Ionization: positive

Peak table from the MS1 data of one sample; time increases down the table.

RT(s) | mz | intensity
1054 | 571.495 | 1.5e1
1054 | 713.677 | 8.1e0
1055 | 672.632 | 3.1e1
1055 | 217.111 | 2.6e1
1055 | 496.485 | 2.1e1
1055 | 663.511 | 1.2e1
1055 | 182.194 | 5.3e1
1055 | 105.957 | 4.9e1
1055 | 562.529 | 4.7e1
1055 | 598.635 | 2.0e1
1055 | 170.099 | 9.1e0
1056 | 129.991 | 2.9e1
1056 | 675.658 | 2.0e1
1056 | 145.991 | 3.3e1
1056 | 229.145 | 3.0e1
1056 | 702.689 | 2.8e1
1056 | 766.767 | 1.5e1
1056 | 192.996 | 1.1e1
1057 | 578.567 | 5.5e1
1057 | 645.624 | 1.7e1
1057 | 232.022 | 2.7e1
1057 | 401.947 | 2.7e1
1057 | 577.553 | 2.4e1
1057 | 546.514 | 2.3e1
1057 | 736.733 | 1.7e1
1057 | 102.093 | 1.4e1
1057 | 157.087 | 1.3e1
1058 | 802.801 | 2.8e1
1058 | 623.635 | 2.8e1
1058 | 838.839 | 2.8e1
1058 | 565.561 | 2.5e1
1058 | 741.892 | 2.0e1
1058 | 530.826 | 1.7e1
1058 | 234.022 | 1.4e1
1058 | 588.553 | 3.3e1
1058 | 532.497 | 2.0e1
1058 | 689.683 | 1.9e1
1058 | 563.540 | 1.7e1
1058 | 773.809 | 1.5e1
1059 | 662.656 | 4.3e1
1059 | 570.609 | 1.7e1
1059 | 304.982 | 1.6e1
1059 | 669.598 | 1.3e1
1059 | 602.567 | 3.6e1
1059 | 688.671 | 3.3e1
1059 | 609.619 | 2.7e1
1059 | 537.908 | 2.6e1
1059 | 704.705 | 2.4e1
1059 | 587.528 | 1.9e1
1059 | 653.682 | 1.9e1
1059 | 938.777 | 1.8e1
1059 | 513.542 | 9.1e0
1060 | 702.865 | 5.7e1
1060 | 634.883 | 5.5e1
1060 | 770.850 | 4.8e1
1060 | 636.650 | 4.7e1
1060 | 638.648 | 4.5e1
1060 | 562.541 | 4.4e1
1060 | 649.638 | 2.8e1
1060 | 734.782 | 2.7e1
1060 | 809.866 | 2.2e1
1060 | 702.674 | 1.7e1
1060 | 613.574 | 1.4e1
1060 | 528.555 | 1.1e1
1060 | 620.611 | 6.3e1
1060 | 498.913 | 6.0e1
1060 | 604.578 | 5.9e1
1060 | 469.933 | 5.2e1
1060 | 646.633 | 4.6e1
1060 | 536.520 | 4.4e1
1060 | 548.515 | 2.7e1
1060 | 581.584 | 2.6e1
1060 | 553.561 | 2.2e1
1060 | 603.557 | 2.1e1
1060 | 643.603 | 1.7e1
1061 | 129.993 | 3.7e1
1061 | 551.546 | 2.5e1
1061 | 482.466 | 1.8e1
1061 | 697.642 | 1.3e1
1061 | 204.019 | 8.1e0
1061 | 566.897 | 6.2e1
1061 | 618.592 | 5.5e1
1061 | 637.626 | 2.7e1
1061 | 679.700 | 1.8e1
1062 | 554.575 | 4.8e1
1062 | 621.613 | 3.6e1
1062 | 974.814 | 2.1e1
1062 | 547.496 | 1.6e1
1062 | 730.713 | 1.5e1
1062 | 610.623 | 4.5e1
1062 | 591.560 | 3.5e1
1062 | 635.641 | 3.1e1
1062 | 673.887 | 2.3e1
1062 | 102.133 | 2.0e1
1062 | 503.424 | 2.0e1
1062 | 518.480 | 1.8e1
1062 | 708.624 | 1.3e1
1062 | 569.834 | 9.2e0
1063 | 622.631 | 6.0e1
1063 | 646.626 | 4.7e1
